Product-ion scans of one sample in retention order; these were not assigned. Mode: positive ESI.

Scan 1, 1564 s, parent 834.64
832.584 12
656.515 3
549.424 7
548.327 27
547.383 86
546.378 100
531.405 4
530.348 16
529.311 52
528.336 60
524.370 16
523.348 67
522.349 91
506.384 13
505.372 58
504.358 83
401.223 4
236.067 5

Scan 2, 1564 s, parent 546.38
529.452 48
528.348 100
490.420 3
438.394 2
436.362 2
425.302 6
410.224 7
398.335 3
385.208 2
370.288 11
290.058 15
237.203 12
236.197 97

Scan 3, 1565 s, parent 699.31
655.240 36
611.280 34
593.121 12
567.538 15
503.221 100
485.130 8
459.215 19
435.280 9
415.239 12
397.106 18
373.057 10
353.254 21
329.145 66
309.134 21
285.099 40
265.048 31
241.210 8
221.131 24

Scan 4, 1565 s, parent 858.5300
856.598 6
720.547 2
680.495 3
548.381 8
547.369 34
546.353 100
530.334 8
529.399 27
528.360 82
425.267 3

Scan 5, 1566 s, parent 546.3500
529.438 30
528.390 100
468.153 5
425.457 2
410.192 5
385.215 3
370.048 8
344.170 3
330.301 4
318.161 3
290.205 8
237.197 9
236.169 88
200.208 4
162.085 2
159.089 2

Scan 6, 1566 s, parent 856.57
680.465 4
547.330 32
546.326 100
529.372 21
528.395 85
425.279 3

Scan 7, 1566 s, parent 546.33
529.404 29
528.313 100
476.175 3
425.383 4
410.428 4
398.132 2
385.213 3
370.316 6
358.304 2
290.244 5
237.126 5
236.092 95
218.001 3
207.060 3
200.020 5
185.207 2
172.947 3
159.204 3

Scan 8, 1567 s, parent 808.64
546.434 2
523.361 26
522.357 100
505.328 13
504.313 53
480.330 2

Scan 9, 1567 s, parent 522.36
505.366 20
504.351 81
503.249 4
384.349 5
290.075 7
237.190 3
236.059 100
218.085 3
188.932 2
187.228 3
162.040 3
144.093 5

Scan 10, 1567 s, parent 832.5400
656.411 2
547.347 30
546.347 100
529.439 17
528.326 61
523.430 19
522.332 76
520.282 4
505.354 14
504.340 58
502.284 4
236.114 3

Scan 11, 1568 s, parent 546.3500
529.379 48
528.385 100
492.497 5
468.455 6
436.388 7
385.337 4
384.460 7
371.088 7
356.235 4
332.061 3
318.130 4
239.189 5
237.082 5
236.122 96
234.051 4
167.214 4
161.896 7
156.968 6

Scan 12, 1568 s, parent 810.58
808.479 4
547.392 7
546.324 7
528.407 3
525.464 3
524.369 22
523.375 100
522.349 96
506.431 13
505.360 50
504.383 60
500.450 3
499.439 3
498.392 3
482.394 2
480.330 4
236.155 3

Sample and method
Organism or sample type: Ostreococcus marinus
Mass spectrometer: LTQ XL
Preparation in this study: Total lipid extracts of phytoplankton cultures analysed by LC-MS on an LTQ XL in positive ion mode.
Run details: extract: total lipid extract; method: LTQ XL, positive mode
Dataset: Eukaryotic marine phytoplankton cultures total lipid extracts positive mode
